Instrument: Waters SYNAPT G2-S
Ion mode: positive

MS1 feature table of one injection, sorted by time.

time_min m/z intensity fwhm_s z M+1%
0.75 169.061 1.4e3 12 - -
0.75 330.059 1.4e3 15 - -
0.75 274.092 1.2e3 12 - -
0.83 142.938 1.6e3 20 - -
0.83 187.108 1.2e3 15 - -
0.83 155.045 9.9e2 17 - -
0.83 195.076 9.3e2 24 - -
0.89 209.055 1.5e3 17 - -
0.89 341.046 1.1e3 25 - -
0.89 299.931 1.1e3 15 - -
0.89 481.936 1.1e3 15 - -
0.89 250.094 7.6e2 15 - -
0.89 245.076 5.8e2 23 - -
0.89 271.106 4.9e2 23 - -
0.89 242.982 4.8e2 20 - -
0.95 121.040 1.8e3 15 - -
0.95 186.021 1.7e3 15 - -
0.95 179.999 1.7e3 12 - -
0.95 182.067 1.6e3 15 - -
0.95 110.035 1.4e3 15 - -
0.95 349.137 1.1e3 15 - -
0.95 172.097 9.6e2 25 - -
0.95 230.081 9.3e2 20 - -
0.95 245.149 9.1e2 15 - -
0.95 173.961 9.1e2 23 - -
0.95 250.037 9.0e2 15 - -
0.95 129.019 8.9e2 12 - -
0.95 350.122 8.8e2 15 - -
0.95 273.974 8.8e2 12 - -
0.95 364.061 8.7e2 20 - -
0.95 241.079 7.8e2 23 - -
0.95 145.966 6.8e2 20 - -
0.95 101.976 5.6e2 16 - -
0.95 131.951 4.2e2 36 - -
1.03 128.071 1.6e3 33 - -
1.03 149.046 1.5e3 20 - -
1.03 158.092 1.5e3 25 - -
1.03 197.005 1.5e3 16 - -
1.03 230.138 1.4e3 13 - -
1.03 231.144 1.3e3 13 - -
1.03 111.008 1.3e3 16 - -
1.03 137.060 1.2e3 36 - -
1.03 353.083 1.2e3 23 - -
1.03 261.093 1.2e3 24 - -
1.03 354.127 8.2e2 15 - -
1.03 124.991 8.2e2 16 - -
1.03 186.991 7.2e2 20 - -
1.03 157.013 7.1e2 16 - -
1.03 211.107 6.6e2 20 - -
1.03 227.102 5.8e2 23 - -
1.03 157.966 3.0e2 31 - -
1.09 269.110 1.8e3 21 - -
1.09 304.065 1.6e3 23 - -
1.09 127.039 1.4e3 23 - -
1.09 181.097 1.4e3 21 - -
1.09 184.096 1.3e3 21 - -
1.09 264.975 1.3e3 12 - -
1.09 143.034 1.1e3 16 - -
1.09 268.970 9.2e2 12 - -
1.09 325.053 8.1e2 33 - -
1.09 168.981 5.4e2 24 - -
1.09 169.049 3.4e2 36 - -
1.16 270.109 1.6e3 16 - -
1.16 303.068 1.3e3 20 - -
1.16 199.021 1.1e3 40 - -
1.16 213.122 1.1e3 16 - -
1.16 198.074 1.0e3 16 - -
1.16 227.139 8.0e2 13 - -
1.16 261.143 7.5e2 24 - -
1.16 148.061 6.6e2 20 - -
1.16 208.063 6.5e2 16 - -
1.16 267.077 5.7e2 20 - -
1.16 333.106 3.4e2 16 - -
1.22 269.161 1.4e3 20 - -
1.22 311.123 1.1e3 28 - -
1.22 309.000 8.4e2 28 - -
1.22 375.187 4.7e2 24 - -
1.22 193.929 3.7e2 48 - -
1.22 276.180 3.1e2 15 - -
1.22 436.184 3.0e2 16 - -
1.30 229.031 1.5e3 15 - -
1.30 260.058 1.0e3 16 - -
1.30 274.165 9.8e2 20 - -
1.30 273.059 8.1e2 28 - -
1.30 174.055 8.0e2 23 - -
1.30 215.971 5.8e2 28 - -
1.30 144.992 5.3e2 36 - -
1.30 406.169 4.7e2 20 - -
1.30 125.986 3.5e2 36 - -
1.36 104.071 1.4e3 16 - -
1.36 108.045 1.3e3 16 - -
1.36 185.091 7.8e2 28 - -
1.36 218.927 3.8e2 31 - -
1.36 158.961 3.7e2 24 - -
1.36 137.023 2.5e2 20 - -
1.36 167.917 2.4e2 23 - -
1.41 195.912 1.2e3 41 - -
1.41 237.018 8.6e2 16 - -
1.41 287.099 8.3e2 73 - -
1.41 140.082 7.4e2 15 - -
1.41 198.087 7.1e2 28 - -
1.41 234.085 6.1e2 24 - -
1.41 193.045 4.5e2 12 - -
1.41 130.966 3.1e2 20 - -
1.41 146.027 2.6e2 20 - -
1.41 209.940 2.4e2 24 - -
1.49 112.076 1.7e3 16 - -
1.49 148.040 1.3e3 24 - -
1.49 167.032 9.1e2 28 - -
1.49 186.056 7.8e2 28 - -
1.49 159.956 6.2e2 31 - -
1.49 171.149 4.8e2 51 - -
1.49 210.074 4.5e2 15 - -
1.49 100.957 3.1e2 31 - -
1.49 117.935 2.8e2 28 - -
1.49 153.911 2.6e2 28 - -
1.49 116.976 2.6e2 31 - -
1.55 222.078 1.2e3 20 - -
1.55 212.102 5.5e2 20 - -
1.55 141.959 5.4e2 36 - -
1.55 151.922 5.0e2 36 - -
1.55 190.933 4.6e2 31 - -
1.63 264.975 1.6e3 16 - -
1.63 201.006 1.6e3 12 - -
1.63 135.030 1.3e3 20 - -
1.63 229.119 7.5e2 31 - -
1.69 209.092 1.5e3 20 - -
1.69 167.056 1.0e3 21 - -
1.77 158.082 1.1e3 20 - -
1.77 199.058 7.8e2 12 - -
1.82 197.092 1.6e3 20 - -
1.88 292.101 1.8e3 20 - -
1.88 346.134 1.6e3 20 - -
1.88 234.078 1.6e3 17 - -
1.88 201.074 1.6e3 15 - -
1.88 178.086 1.2e3 20 - -
1.88 343.158 1.1e3 25 - -
1.88 150.091 8.7e2 29 - -
1.88 288.087 8.7e2 29 - -
1.88 271.080 6.7e2 24 - -
1.96 196.060 1.7e3 20 - -
1.96 139.039 1.6e3 29 - -
1.96 138.092 1.1e3 24 - -
1.96 241.118 1.0e3 29 - -
1.96 280.119 1.0e3 24 - -
2.02 121.065 1.8e3 69 - -
2.02 204.066 1.5e3 25 - -
2.02 299.107 1.4e3 32 - -
2.02 236.091 1.4e3 29 - -
2.02 224.091 1.1e3 32 - -
2.16 443.186 1.7e3 32 - -
2.16 279.091 1.4e3 41 - -
2.16 469.203 1.1e3 57 - -
2.24 117.070 1.8e3 37 - -
2.24 223.132 1.8e3 57 - -
2.24 253.105 1.4e3 29 - -
2.24 151.112 1.1e3 54 - -
2.24 255.119 8.6e2 65 - -
2.36 187.110 1.7e3 20 - -
2.36 113.986 1.6e3 24 - -
2.36 353.155 1.4e3 15 - -
2.36 325.161 1.2e3 44 - -
2.36 209.153 1.1e3 37 - -
2.36 193.085 1.0e3 49 - -
2.44 283.151 1.6e3 13 - -
2.44 309.189 1.3e3 29 - -
2.44 203.003 1.2e3 37 - -
2.44 221.116 7.5e2 37 - -
2.44 217.122 7.3e2 77 - -
2.50 417.174 1.3e3 25 - -
2.50 189.127 1.3e3 36 - -
2.50 159.117 1.0e3 54 - -
2.50 229.142 6.8e2 24 - -
2.50 453.170 6.7e2 20 - -
2.50 341.119 6.5e2 24 - -
2.58 276.084 1.4e3 17 - -
2.58 271.114 1.4e3 37 - -
2.58 293.135 1.3e3 81 - -
2.58 405.114 1.2e3 48 - -
2.58 219.138 1.0e3 29 - -
2.58 195.100 9.0e2 37 - -
2.64 295.150 1.8e3 42 - -
2.64 290.141 1.6e3 37 - -
2.64 267.156 1.2e3 20 - -
2.64 311.182 9.0e2 57 - -
2.64 191.143 8.5e2 45 - -
2.64 291.120 7.3e2 24 - -
2.64 277.142 5.9e2 85 - -
2.64 171.100 5.2e2 45 - -
2.72 173.095 1.7e3 15 - -
2.72 211.093 1.4e3 20 - -
2.72 163.112 1.2e3 40 - -
2.72 161.132 9.8e2 45 - -
2.72 159.080 5.6e2 33 - -
2.72 449.173 4.7e2 33 - -
2.78 199.147 1.1e3 33 - -
2.78 237.149 1.0e3 17 - -
2.78 445.166 8.4e2 32 - -
2.78 237.109 7.9e2 24 - -
2.78 219.173 7.0e2 37 - -
2.92 263.127 1.8e3 17 - -
2.92 111.080 1.2e3 24 - -
2.92 208.102 5.3e2 28 - -
2.98 230.078 1.8e3 28 - -
2.98 415.088 1.3e3 12 - -
2.98 319.131 1.0e3 25 - -
2.98 123.117 6.1e2 48 - -
2.98 451.159 5.1e2 32 - -
3.05 201.124 1.4e3 12 - -
3.05 407.126 8.3e2 20 - -
3.05 414.266 5.9e2 104 - -
3.05 453.169 4.2e2 32 - -
3.05 261.129 3.8e2 43 - -
3.11 469.166 1.2e3 20 - -
3.11 252.123 7.7e2 23 - -
3.11 313.113 5.1e2 40 - -
3.19 151.039 1.7e3 23 - -
3.19 286.107 1.4e3 12 - -
3.19 179.070 1.2e3 36 - -
3.19 265.141 1.2e3 25 - -
3.19 171.117 4.4e2 32 - -
3.19 237.110 4.1e2 25 - -
3.25 130.065 1.8e3 20 - -
3.25 173.132 1.5e3 12 - -
3.25 465.167 1.1e3 20 - -
3.25 374.252 9.0e2 28 - -
3.25 205.122 8.7e2 12 - -
3.25 275.125 5.9e2 41 - -
3.25 149.023 4.7e2 61 - -
3.25 203.144 4.3e2 28 - -
3.31 177.054 1.5e3 20 - -
3.31 179.064 1.3e3 23 - -
3.31 295.093 1.0e3 15 - -
3.39 675.300 1.7e3 16 - -
3.39 473.196 1.2e3 23 - -
3.39 291.120 9.3e2 20 - -
3.39 207.110 4.9e2 53 - -
3.39 467.154 4.8e2 28 - -
3.39 279.156 3.0e2 51 - -
3.39 154.966 3.0e2 28 - -
3.44 140.068 1.8e3 134 - -
3.44 125.096 1.5e3 28 - -
3.44 429.185 1.4e3 43 - -
3.44 209.078 1.1e3 16 - -
3.44 233.151 9.5e2 48 - -
3.44 448.252 9.1e2 21 - -
3.44 136.931 7.8e2 48 - -
3.44 156.042 4.8e2 28 - -
3.44 309.938 2.7e2 48 - -
3.52 141.959 1.3e3 132 - -
3.52 469.174 7.5e2 25 - -
3.52 279.121 5.8e2 28 - -
3.52 309.125 5.3e2 25 - -
3.52 166.959 3.7e2 25 - -
3.52 195.137 3.6e2 44 - -
3.52 145.930 2.3e2 28 - -
3.58 225.043 1.4e3 16 - -
3.58 333.245 1.2e3 28 - -
3.58 210.115 1.2e3 43 - -
3.58 259.098 6.5e2 36 - -
3.58 289.102 5.2e2 60 - -
3.58 102.013 4.8e2 149 - -
3.58 134.060 4.7e2 60 - -
3.58 220.112 4.5e2 53 - -
3.58 261.109 4.0e2 33 - -
3.66 349.087 1.1e3 20 - -
3.66 189.093 8.2e2 36 - -
3.66 149.133 4.6e2 32 - -
3.66 389.117 2.7e2 20 - -
3.72 153.055 1.6e3 25 - -
3.72 471.217 1.6e3 20 - -
3.72 221.115 1.3e3 25 - -
3.72 203.106 1.1e3 43 - -
3.72 505.127 1.1e3 15 - -
3.72 401.140 6.4e2 33 - -
3.72 165.127 4.2e2 36 - -
3.72 219.102 3.5e2 36 - -
3.72 115.039 3.3e2 28 - -
3.72 193.916 2.1e2 36 - -
3.78 161.096 1.5e3 15 - -
3.78 450.176 5.3e2 25 - -
3.78 413.211 2.8e2 15 - -
3.85 405.114 1.6e3 15 - -
3.85 421.111 9.2e2 20 - -
3.85 147.044 7.6e2 20 - -
3.85 273.111 5.7e2 36 - -
3.85 245.077 3.8e2 32 - -
3.85 282.220 3.1e2 48 - -
3.85 111.969 2.4e2 48 - -
3.91 423.125 1.0e3 28 - -
3.91 116.951 3.2e2 124 - -
3.91 279.863 2.4e2 28 - -
3.99 275.125 1.4e3 16 - -
3.99 113.940 9.9e2 16 - -
3.99 181.073 4.4e2 60 - -
3.99 174.127 3.7e2 56 - -
3.99 303.074 3.5e2 31 - -
3.99 177.957 1.8e2 23 - -
4.05 454.206 1.8e3 25 - -
4.05 399.161 1.5e3 16 - -
4.05 471.181 1.2e3 28 - -
4.05 271.150 8.4e2 89 - -
4.05 245.116 8.2e2 44 - -
4.05 250.899 6.0e2 28 - -
4.05 103.956 3.5e2 31 - -
4.13 411.161 1.5e3 23 - -
4.13 182.057 1.0e3 16 - -
4.13 257.134 9.7e2 20 - -
4.13 548.267 9.4e2 15 - -
4.13 301.074 7.3e2 73 - -
4.13 266.106 6.4e2 12 - -
4.13 309.179 5.6e2 45 - -
4.13 171.101 4.4e2 36 - -
4.13 136.048 3.4e2 36 - -
4.19 457.202 1.3e3 20 - -
4.19 214.917 4.3e2 43 - -
4.24 409.146 1.8e3 33 - -
4.24 215.127 1.3e3 28 - -
4.24 142.966 8.4e2 222 - -
4.24 306.135 5.6e2 36 - -
4.24 523.259 5.3e2 20 - -
4.24 247.094 4.1e2 28 - -
4.24 290.857 2.0e2 25 - -
4.32 413.141 1.5e3 16 - -
4.32 103.055 1.2e3 20 - -
4.32 237.110 7.2e2 45 - -
4.32 229.155 7.2e2 32 - -
4.38 209.115 1.7e3 16 - -
4.38 237.147 1.7e3 32 - -
4.38 205.086 1.5e3 28 - -
4.38 179.106 1.4e3 25 - -
4.38 171.117 1.4e3 36 - -
4.38 207.137 1.3e3 25 - -
4.38 173.096 1.3e3 25 - -
4.38 217.122 1.3e3 32 - -
4.38 161.096 1.3e3 20 - -
4.38 141.070 1.3e3 21 - -
4.38 151.111 1.2e3 16 - -
4.38 117.070 1.2e3 32 - -
4.38 189.091 1.1e3 32 - -
4.38 155.086 1.1e3 20 - -
4.38 187.075 1.0e3 28 - -
4.38 115.055 9.8e2 23 - -
4.38 173.132 8.9e2 44 - -
4.38 263.126 7.1e2 56 - -
4.38 215.106 6.3e2 28 - -
4.46 370.107 1.2e3 16 - -
4.46 107.049 1.1e3 25 - -
4.52 407.130 1.3e3 21 - -
4.52 354.226 1.2e3 21 - -
4.52 233.154 1.0e3 20 - -
4.52 117.935 9.6e2 225 - -
4.60 138.989 3.6e2 144 - -
4.60 130.008 3.3e2 67 - -
4.65 284.070 1.8e3 36 - -
4.65 199.021 1.6e3 16 - -
4.65 249.148 1.6e3 20 - -
4.65 147.081 1.5e3 16 - -
4.65 415.143 1.4e3 36 - -
4.65 273.109 1.4e3 12 - -
4.65 405.084 1.3e3 25 - -
4.65 453.102 1.2e3 31 - -
4.65 191.142 1.2e3 23 - -
4.65 445.149 1.1e3 15 - -
4.65 113.940 5.2e2 33 - -
4.65 110.976 4.4e2 40 - -
4.65 263.163 4.2e2 64 - -
4.65 453.167 3.8e2 31 - -
4.65 367.135 2.7e2 20 - -
4.71 126.971 1.4e3 238 - -
4.71 395.252 5.5e2 12 - -
4.71 207.109 5.3e2 33 - -
4.71 306.096 4.0e2 36 - -
4.71 124.956 3.8e2 168 - -
4.71 201.886 3.3e2 80 - -
4.71 307.860 2.8e2 71 - -
4.71 262.857 2.5e2 63 - -
4.71 201.071 1.8e2 48 - -
4.79 411.160 1.3e3 25 - -
4.79 218.927 1.1e3 148 - -
4.79 165.091 8.9e2 44 - -
4.79 167.917 7.4e2 76 - -
4.79 141.068 3.2e2 56 - -
4.85 159.956 9.2e2 193 - -
4.85 181.933 4.8e2 105 - -
4.85 184.885 4.8e2 116 - -
4.85 193.131 4.1e2 92 - -
4.85 213.109 3.8e2 40 - -
4.85 143.959 2.7e2 59 - -
4.93 125.986 1.6e3 48 - -
4.93 268.910 1.5e3 107 - -
4.93 457.202 1.4e3 36 - -
4.93 236.938 1.2e3 163 - -
4.93 151.922 1.2e3 116 - -
4.93 112.956 1.0e3 97 - -
4.93 154.966 9.2e2 21 - -
4.93 208.943 8.6e2 188 - -
4.93 130.966 8.1e2 210 - -
4.93 209.928 6.9e2 76 - -
4.93 131.951 6.7e2 140 - -
